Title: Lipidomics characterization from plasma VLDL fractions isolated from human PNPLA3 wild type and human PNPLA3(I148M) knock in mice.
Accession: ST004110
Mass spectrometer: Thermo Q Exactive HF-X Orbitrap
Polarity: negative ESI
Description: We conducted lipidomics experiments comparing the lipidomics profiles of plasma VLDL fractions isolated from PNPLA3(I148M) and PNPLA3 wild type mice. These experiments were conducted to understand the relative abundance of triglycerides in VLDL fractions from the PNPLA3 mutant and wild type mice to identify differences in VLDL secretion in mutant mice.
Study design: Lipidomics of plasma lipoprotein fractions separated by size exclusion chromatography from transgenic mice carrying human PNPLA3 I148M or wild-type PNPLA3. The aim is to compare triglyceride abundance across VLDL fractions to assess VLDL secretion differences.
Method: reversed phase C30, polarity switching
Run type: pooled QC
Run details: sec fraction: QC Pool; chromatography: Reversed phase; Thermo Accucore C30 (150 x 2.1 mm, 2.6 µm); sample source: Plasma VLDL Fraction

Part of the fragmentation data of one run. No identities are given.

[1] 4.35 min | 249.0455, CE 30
220.8775 100

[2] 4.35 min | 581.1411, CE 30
543.8936 23
504.0045 27
502.0624 20
355.0658 23
299.7593 20
283.9333 21
223.0276 21
220.8753 100
220.8587 86
220.8469 24
102.1029 19
91.0210 43
63.8944 19
59.0546 19

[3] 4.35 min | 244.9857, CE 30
201.8492 5
200.8582 9
180.9888 98
118.9232 100
99.9247 12

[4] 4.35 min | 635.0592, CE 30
635.0602 26
600.0530 21
598.6892 24
594.2644 19
396.9723 25
393.2938 21
321.9828 26
250.0572 21
247.9639 70
230.9874 18
223.0285 65
165.0402 21
115.9200 29
99.9246 29
91.0790 19
91.0210 100
63.9051 18

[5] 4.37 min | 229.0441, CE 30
196.9156 100
182.9881 4
112.9845 79
102.9280 7
68.9945 21

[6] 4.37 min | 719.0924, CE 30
630.2139 17
545.3933 17
427.1100 17
385.1707 17
380.3716 17
255.7258 15
212.0578 18
211.8694 15
209.1234 16
112.9845 100
81.0293 14
68.9946 50

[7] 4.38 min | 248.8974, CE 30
249.0490 1
249.0035 1
248.9972 1
248.9734 100
248.9494 1
248.9425 1

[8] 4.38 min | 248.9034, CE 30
249.0443 1
249.0045 1
248.9735 100
248.9493 1
248.9434 1

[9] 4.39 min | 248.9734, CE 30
249.0039 1
248.9734 100
248.9006 1

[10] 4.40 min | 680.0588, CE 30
345.3659 73
345.2279 66
264.1999 82
225.1429 100
115.9195 79
99.9247 66
57.9273 65

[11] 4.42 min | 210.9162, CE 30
210.9162 71
116.9287 100
112.9844 5

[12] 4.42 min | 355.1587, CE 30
355.1593 84
329.8735 8
311.1696 6
310.9183 6
187.0444 7
124.9151 7
116.9275 100
115.9196 22
100.9324 12
99.9246 37
92.0735 6
67.9421 6

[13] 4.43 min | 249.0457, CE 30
249.0488 1
249.0036 1
248.9972 1
248.9735 100
248.9494 1
248.9426 1

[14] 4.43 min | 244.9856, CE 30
201.8491 5
200.8589 8
180.9888 87
118.9231 100
99.9246 12

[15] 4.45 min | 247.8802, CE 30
224.9628 7
220.9343 12
220.9202 11
212.9106 100
134.8936 23
118.9231 53

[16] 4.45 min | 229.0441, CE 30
196.9156 100
182.9881 4
112.9845 69
102.9281 7
68.9945 18

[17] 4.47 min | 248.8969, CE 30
249.0456 1
248.9734 100
248.9492 1
248.9428 1

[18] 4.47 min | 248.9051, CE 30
62.2425 100

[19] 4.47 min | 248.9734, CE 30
249.0036 1
248.9971 1
248.9734 100
248.9425 1
248.9013 1

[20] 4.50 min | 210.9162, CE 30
210.9162 71
116.9288 100
112.9845 5

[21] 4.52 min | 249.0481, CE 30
249.0037 1
248.9735 100
248.9495 1
248.9426 1

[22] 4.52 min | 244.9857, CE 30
201.8491 5
200.8587 10
180.9888 99
118.9231 100
99.9246 11

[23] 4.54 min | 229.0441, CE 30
196.9156 100
112.9845 66
102.9281 7
68.9945 16

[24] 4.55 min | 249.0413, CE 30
249.0045 1
248.9735 100
248.9495 1
248.9436 1
248.9013 1

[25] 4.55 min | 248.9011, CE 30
249.0493 1
249.0039 1
248.9734 100
248.9495 1
248.9428 1

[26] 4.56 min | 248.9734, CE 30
249.0042 1
248.9734 100
248.9012 1

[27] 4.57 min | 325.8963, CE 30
224.7787 6
224.7668 8
212.9106 100
207.9827 4
118.9230 35
99.9249 5
88.0392 33

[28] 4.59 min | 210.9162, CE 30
210.9162 64
116.9287 100
112.9845 5

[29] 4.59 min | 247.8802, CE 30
212.9106 100
134.8937 19
118.9231 51

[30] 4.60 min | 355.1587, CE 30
355.1585 82
207.0421 6
116.9275 100
115.9196 19
100.9324 18
99.9247 34
71.9507 5
71.0667 5

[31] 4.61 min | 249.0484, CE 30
249.0460 1
249.0039 1
248.9973 1
248.9735 100
248.9495 1
248.9428 1

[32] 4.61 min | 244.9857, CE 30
201.8495 5
200.8586 8
180.9888 85
118.9232 100
99.9247 8

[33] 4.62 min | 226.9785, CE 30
194.9212 33
115.9198 5
112.9845 100
100.9329 4
68.9945 21

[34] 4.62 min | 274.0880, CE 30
264.8836 92
179.8390 92
167.9828 95
145.1691 91
133.8658 86
99.9246 100
76.9985 100

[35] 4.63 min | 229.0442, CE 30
196.9156 100
182.9883 4
112.9845 64
102.9281 6
68.9945 17

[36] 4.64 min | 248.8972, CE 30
249.0039 1
248.9734 100
248.9494 1
248.9428 1
248.9012 1

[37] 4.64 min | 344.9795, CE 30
280.9835 100
260.9441 22
257.8269 20
236.2181 17
223.2385 19
208.2242 20
182.1357 17
149.9600 16
105.8468 18
82.0797 21
75.9673 16

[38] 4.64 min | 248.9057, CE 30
249.0460 1
248.9735 100
248.9495 1
248.9430 1

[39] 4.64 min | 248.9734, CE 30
249.0045 1
248.9734 100
248.9438 1
248.9011 1

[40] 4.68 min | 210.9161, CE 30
210.9162 69
116.9287 100
